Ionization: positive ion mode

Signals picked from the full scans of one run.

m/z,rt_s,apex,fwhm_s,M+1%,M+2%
895.426,780,2.4e2,12,-,-
711.406,780,1.7e2,6,-,-
531.372,781,2.4e2,5,-,-
711.416,781,1.8e2,12,45,-
873.447,781,1.7e2,10,-,-
896.430,781,1.4e2,10,-,-
890.471,782,1.2e2,12,-,-
465.191,784,1.2e2,13,49,-
531.366,785,2.6e2,12,39,-
549.379,785,1.3e2,8,-,-
545.345,785,8.2e1,7,-,-
532.378,785,9.0e1,6,-,-
337.258,795,2.1e2,8,-,-
417.218,797,9.6e1,15,-,-
353.251,802,1.3e2,5,-,-
491.244,808,1.0e2,16,-,-
311.243,811,5.2e2,18,25,-
505.221,811,1.6e2,20,-,-
447.223,811,1.5e2,20,-,-
539.156,812,1.1e2,10,-,-
465.231,813,2.0e2,19,-,-
312.250,814,1.2e2,13,-,-
337.261,816,1.1e2,4,-,-
337.259,818,1.1e2,4,-,-
417.218,822,1.6e2,18,-,-
336.311,825,1.0e2,7,-,-
524.337,827,1.9e2,6,32,-
337.259,827,8.2e1,4,-,-
337.259,844,8.3e1,8,-,-
263.228,844,8.6e1,6,-,-
352.301,847,1.6e2,2,-,-
335.135,848,2.9e2,5,23,44
279.218,849,6.9e2,5,-,-
280.225,849,1.8e2,6,-,-
271.076,852,1.4e2,5,-,-
384.673,852,1.3e2,9,-,-
756.466,853,4.0e2,6,42,14
497.278,853,3.1e2,5,31,7
767.325,853,8.8e1,8,47,-
811.463,853,8.7e1,5,59,-
733.391,853,2.8e3,8,40,12
549.376,853,8.0e2,8,37,-
728.437,853,4.2e2,9,45,17
742.447,853,3.1e2,7,42,15
739.367,853,3.0e2,7,82,-
335.242,853,2.7e2,7,-,-
813.331,853,1.4e2,4,48,47
271.078,853,1.3e2,7,-,-
1443.765,853,1.1e2,5,78,-
667.328,853,1.0e2,5,-,-
531.364,854,1.6e3,8,41,9
711.412,854,1.0e3,7,47,14
693.401,854,1.6e2,8,48,-
385.172,854,1.6e2,8,27,-
1443.784,854,9.8e1,4,85,42
806.322,854,8.8e1,8,49,-
384.172,854,2.8e2,9,-,-
693.409,854,1.7e2,4,46,-
707.335,854,1.2e2,7,-,-
271.182,856,1.5e2,6,20,-
353.255,856,8.9e1,5,-,-
625.282,857,1.2e2,8,77,-
433.224,857,9.6e1,6,26,-
263.229,857,2.0e2,4,21,-
337.256,857,1.5e2,5,-,-
600.372,858,6.4e2,4,49,-
355.267,858,1.3e2,5,24,-
634.378,858,1.2e2,6,-,-
633.365,858,2.9e2,5,-,-
599.366,858,2.7e2,5,-,-
617.371,858,2.6e2,5,-,-
615.363,858,1.5e2,6,-,-
672.372,858,9.6e1,4,-,-
616.363,859,1.9e2,5,-,-
540.156,864,1.0e2,28,-,-
483.240,864,1.0e2,21,-,-
271.086,864,9.7e1,16,26,-
270.086,865,1.9e2,27,30,-
311.244,866,3.4e2,27,-,-
965.454,866,1.8e2,21,51,-
1021.370,866,8.2e1,22,-,-
465.230,867,1.0e3,28,29,8
447.221,868,1.0e3,29,28,-
505.220,868,4.5e2,32,30,-
539.154,869,2.9e2,12,-,-
506.221,869,1.2e2,5,-,-
539.155,872,2.5e2,20,-,-
763.399,873,3.2e2,5,46,16
466.234,876,2.3e2,7,-,-
541.153,877,1.3e2,25,-,-
256.254,878,2.8e2,5,21,-
507.234,878,9.6e1,10,-,-
467.241,879,8.7e1,16,-,-
659.247,879,1.4e2,4,45,-
637.258,880,5.6e2,4,40,-
737.311,880,9.1e1,4,-,-
654.282,880,1.2e2,3,-,-
731.378,881,7.5e2,6,44,11
529.352,881,2.5e2,6,41,-
726.420,881,1.6e2,7,-,-
507.230,883,1.3e2,7,-,-
313.259,885,2.6e2,37,-,-
541.161,887,1.2e2,14,-,-
873.447,888,9.5e1,5,59,-
448.224,889,9.1e1,8,-,-
282.267,892,3.1e2,5,-,-
505.216,892,1.9e2,4,29,-
143.964,897,8.7e1,7,-,-
541.167,898,1.1e2,17,-,-
354.319,898,9.0e1,4,-,-
376.301,899,1.3e2,5,25,-
337.152,900,2.9e2,4,-,-
339.150,900,1.3e2,4,-,-
829.445,900,8.9e1,5,73,-
507.236,901,2.0e2,38,-,-
243.878,904,8.3e1,18,-,-
533.385,905,9.0e1,4,-,-
735.408,905,3.1e2,8,44,12
139.990,905,2.0e2,51,-,-
100.513,906,2.2e2,45,-,-
308.284,906,1.1e2,4,-,-
111.019,909,8.1e2,58,-,-
111.524,909,1.6e2,43,-,-
112.018,910,4.3e2,54,-,-
143.962,911,1.2e2,32,-,-
140.997,912,8.7e1,41,-,-
591.218,914,3.1e2,4,36,-
829.437,914,1.6e2,6,46,14
184.984,914,1.2e2,48,-,-
112.521,914,9.6e1,45,-,-
589.202,915,1.9e2,4,46,-
141.982,916,1.1e2,15,-,-
243.879,917,8.2e1,20,-,-
507.237,917,1.5e2,18,-,-
113.019,918,8.8e1,39,-,-
141.985,918,1.0e2,6,-,-
593.232,919,1.3e3,4,39,12
313.260,920,8.8e1,4,-,-
334.296,924,1.0e2,4,34,-
143.965,926,9.6e1,5,-,-
729.363,929,1.5e2,4,39,21
441.291,930,9.4e1,5,35,-
141.983,933,9.7e1,10,-,-
593.234,935,1.4e2,4,-,-
617.375,936,1.1e2,6,-,-
938.508,940,1.3e2,13,40,-
564.507,941,8.9e1,19,-,-
571.356,941,1.5e2,5,46,25
937.505,943,2.5e2,12,-,-
592.529,945,9.3e1,7,-,-
552.509,945,8.5e1,13,-,-
395.198,947,2.9e2,4,27,45
975.475,947,9.4e1,4,60,-
552.510,949,8.3e1,21,-,-
711.409,952,2.0e2,4,43,15
590.521,952,9.1e1,21,-,-
814.445,954,9.4e1,9,-,-
737.418,954,9.2e1,7,-,-
564.510,955,8.2e1,7,-,-
813.449,956,2.0e2,4,-,-
441.290,957,8.8e1,11,-,-
592.537,957,8.5e1,15,-,-
284.280,958,8.4e2,4,-,-
599.368,959,1.4e2,5,-,-
600.373,960,1.4e2,4,-,-
250.168,960,9.7e1,4,-,-
367.264,961,4.8e2,4,25,-
293.272,961,2.2e2,4,-,-
349.260,961,1.3e2,3,-,-
619.565,961,1.1e2,4,-,-
620.564,961,9.4e1,52,-,-
310.275,962,2.1e3,3,-,-
311.293,962,1.2e3,3,19,-
566.523,963,9.9e1,41,-,-
594.550,964,9.0e1,5,56,-
566.520,965,1.0e2,13,-,-
618.548,965,8.3e1,26,-,-
564.507,965,8.2e1,22,-,-
811.426,965,8.7e1,2,43,-
608.565,967,8.2e1,5,-,-
580.539,968,9.8e1,14,-,-
552.512,969,8.6e1,10,-,-
606.552,969,9.7e1,40,47,-
594.549,970,8.6e1,8,-,-
310.300,970,1.3e2,4,-,-
604.534,970,8.9e1,17,-,-
336.304,971,1.2e3,3,-,-
337.312,971,4.1e2,3,-,-
319.284,971,3.6e2,3,-,-
290.197,971,9.3e1,4,-,-
592.544,972,8.6e1,7,-,-
580.545,972,8.2e1,3,-,-
592.534,974,9.3e1,12,-,-
580.540,975,9.4e1,9,-,-
578.521,975,9.0e1,38,-,-
336.308,978,1.5e2,3,-,-
566.527,978,9.7e1,9,-,-
608.562,980,8.4e1,38,-,-
608.572,981,8.7e1,7,-,-
101.075,983,1.5e2,66,-,-
610.139,985,4.2e2,10,60,54
592.530,985,9.2e1,4,-,-
622.577,987,8.1e1,38,-,-
813.445,989,1.3e2,6,52,-
324.311,991,1.9e2,4,-,-
594.550,991,8.6e1,20,56,-
413.238,1000,1.4e3,4,-,-
391.261,1000,5.4e2,3,-,-
414.247,1000,4.4e2,3,19,-
803.478,1000,3.5e2,3,51,19
149.024,1000,1.6e2,3,-,-
392.271,1000,1.4e2,4,-,-
393.274,1001,3.3e2,3,-,-
394.283,1001,9.2e1,4,-,-
550.139,1007,1.1e2,6,-,-
519.103,1007,8.3e1,4,-,-
536.125,1008,1.4e3,5,56,38
541.082,1008,7.2e2,5,54,39
620.558,1010,8.2e1,11,-,-
592.538,1010,8.6e1,13,-,-
578.523,1016,9.1e1,25,-,-
594.555,1016,8.6e1,7,50,83
957.470,1018,1.4e2,4,62,-
339.118,1019,9.9e2,4,-,-
303.294,1019,1.1e2,4,-,-
675.620,1020,4.6e3,3,52,13
338.859,1020,1.9e3,4,-,-
339.264,1020,1.5e3,2,-,-
340.011,1020,1.1e3,3,-,-
338.757,1020,1.1e3,3,-,-
339.864,1020,8.1e2,2,-,-
340.763,1020,7.7e2,3,-,-
406.303,1020,6.3e2,4,26,9
339.635,1020,6.1e2,3,-,-
341.283,1020,4.3e2,2,-,-
340.151,1020,4.2e2,3,24,-
340.256,1020,3.6e2,3,-,-
340.910,1020,3.5e2,3,-,-
341.141,1020,3.4e2,4,-,-
338.990,1020,2.5e2,3,-,-
228.190,1020,2.3e2,5,-,-
339.497,1020,2.0e2,4,-,-
697.602,1020,2.0e2,4,56,23
341.657,1020,1.4e2,3,-,-
376.297,1020,8.4e1,5,-,-
321.298,1020,8.4e2,5,33,-
360.307,1020,1.9e2,5,-,-
954.532,1020,1.7e2,6,-,-
374.285,1020,1.2e2,4,-,-
341.019,1020,9.2e1,4,-,-
266.162,1021,2.4e2,5,-,-
649.609,1021,9.1e1,5,-,-
959.485,1021,9.7e2,8,58,20
312.310,1021,5.0e2,5,22,-
250.168,1021,4.6e2,5,19,-
933.435,1024,1.1e2,11,64,-
578.516,1025,8.9e1,6,58,-
441.272,1026,2.8e2,16,32,-
419.291,1026,1.8e2,14,29,-
580.530,1026,9.8e1,4,-,-
750.463,1027,5.8e2,5,47,-
685.383,1027,4.1e2,6,52,14
763.458,1027,2.0e2,6,-,-
606.547,1027,1.1e2,48,-,-
564.508,1027,8.8e1,10,-,-
694.438,1027,8.5e1,6,-,-
709.455,1027,8.5e1,7,40,-
764.474,1027,3.5e2,6,42,-
708.460,1027,1.9e2,7,-,-
663.403,1027,1.6e2,6,-,-
608.563,1028,1.2e2,25,-,-
604.532,1028,9.6e1,10,-,-
594.553,1030,1.3e2,12,-,-
552.504,1030,8.4e1,11,-,-
634.580,1032,1.0e2,8,50,-
618.546,1032,9.8e1,20,-,-
650.598,1032,9.6e1,7,63,-
421.300,1033,1.0e2,5,-,-
265.955,1033,8.7e1,20,-,-
580.534,1033,1.0e2,28,45,-
632.562,1033,9.4e1,19,-,-
664.608,1033,8.3e1,5,-,-
578.518,1034,1.0e2,16,-,-
648.591,1034,1.0e2,19,-,-
592.534,1034,1.0e2,40,-,-
636.589,1035,1.0e2,19,-,-
590.520,1035,9.3e1,18,-,-
564.506,1035,8.9e1,20,-,-
650.606,1035,8.4e1,7,-,-
622.577,1036,1.2e2,15,-,-
662.606,1036,9.1e1,18,47,-
568.529,1036,8.2e1,5,-,-
582.552,1036,8.5e1,12,-,-
580.539,1038,1.1e2,8,56,-
421.300,1038,8.5e1,6,-,-
621.389,1039,4.4e2,16,37,13
620.561,1039,1.1e2,21,-,-
576.503,1039,8.2e1,29,-,-
226.950,1040,1.0e2,6,-,-
596.558,1040,9.5e1,5,-,-
622.571,1041,1.2e2,5,-,-
821.477,1041,1.6e2,4,-,-
566.519,1041,9.2e1,19,59,-
638.601,1041,8.3e1,10,-,-
636.580,1042,1.1e2,7,-,-
632.558,1042,9.2e1,17,-,-
662.602,1042,9.1e1,14,-,-
622.578,1043,1.1e2,10,-,-
616.530,1044,9.2e1,7,-,-
664.615,1044,9.0e1,25,-,-
660.588,1044,8.2e1,17,-,-
622.392,1046,1.3e2,6,-,-
634.573,1046,1.1e2,25,-,-
865.432,1046,2.6e2,3,48,-
793.493,1046,2.4e2,4,-,-
648.593,1046,9.7e1,8,-,-
904.447,1046,8.8e1,3,-,-
797.454,1047,3.9e3,3,45,15
771.401,1047,4.1e2,3,48,-
821.472,1047,3.3e2,6,51,-
731.378,1047,2.9e2,3,42,-
691.350,1047,2.3e2,2,44,-
613.443,1047,1.6e2,2,-,-
1021.551,1047,1.2e2,5,58,-
552.509,1047,8.6e1,21,-,-
607.541,1048,8.2e1,4,-,-
660.582,1048,8.1e1,17,62,-
596.556,1049,1.0e2,5,-,-
610.577,1049,9.8e1,13,-,-
566.526,1049,9.1e1,13,-,-
632.552,1049,8.4e1,5,-,-
636.587,1050,1.1e2,6,-,-
608.566,1050,1.1e2,16,-,-
566.517,1051,9.1e1,9,-,-
604.526,1051,9.1e1,19,-,-
596.567,1051,8.3e1,8,-,-
594.547,1052,1.1e2,22,59,-
632.560,1053,9.6e1,8,-,-
610.569,1053,8.9e1,9,-,-
650.600,1053,8.3e1,13,-,-
580.540,1053,8.2e1,5,-,-
467.070,1056,9.7e2,3,45,36
468.071,1056,4.5e2,3,-,-
144.982,1056,2.7e2,5,-,-
146.981,1056,1.3e2,5,-,-
103.961,1056,9.9e1,4,-,-
265.954,1057,1.1e2,13,-,-
362.909,1060,1.5e2,11,-,-
838.768,1060,1.5e2,9,-,-
770.787,1061,1.7e2,10,-,-
498.869,1061,1.7e2,11,-,-
974.728,1061,1.0e2,8,-,-
622.572,1061,8.7e1,5,-,-
702.806,1062,2.0e2,9,-,-
566.847,1062,1.8e2,10,-,-
634.832,1062,1.7e2,10,-,-
906.752,1062,1.2e2,7,-,-
226.945,1062,3.3e2,13,-,-
580.535,1063,8.6e1,11,-,-
265.956,1064,1.0e2,7,-,-
594.544,1064,8.5e1,6,-,-
634.571,1064,9.1e1,7,-,-
636.587,1065,8.6e1,6,-,-
650.589,1065,8.5e1,9,51,-
582.550,1066,8.4e1,8,41,-
608.572,1067,9.3e1,4,-,-
648.585,1067,9.2e1,15,-,-
622.566,1067,9.0e1,6,-,-
632.560,1067,8.5e1,8,-,-
620.559,1068,1.1e2,4,-,-
146.981,1068,1.5e2,6,-,-
490.782,1069,5.0e2,2,-,-
453.758,1069,2.7e2,2,-,-
488.788,1069,1.4e2,2,-,-
149.955,1069,2.7e2,2,-,-
151.953,1069,1.5e2,3,-,-
111.524,1069,1.3e2,3,-,-
302.882,1069,9.7e1,3,-,-
102.037,1069,9.7e1,2,-,-
243.879,1070,1.6e2,6,-,-
115.970,1070,1.1e2,3,-,-
284.900,1070,8.4e1,4,-,-
256.905,1070,8.3e1,4,-,-
245.865,1070,1.0e2,3,-,-
303.873,1071,8.7e1,4,-,-
241.876,1073,5.0e2,6,25,-
213.883,1073,1.1e2,4,-,-
254.906,1073,9.2e1,5,-,-
313.800,1073,8.7e1,4,-,-
128.954,1075,1.8e2,19,-,-
158.960,1076,4.3e2,18,-,-
130.969,1077,2.7e2,20,-,-
111.981,1077,1.1e2,8,-,-
110.022,1077,1.9e2,17,-,-
182.981,1078,1.7e2,13,-,-
154.989,1079,1.7e2,7,-,-
234.941,1081,9.6e1,12,-,-
113.964,1086,5.8e2,30,-,-
246.856,1091,1.4e2,19,-,-
141.957,1091,6.2e2,50,12,-
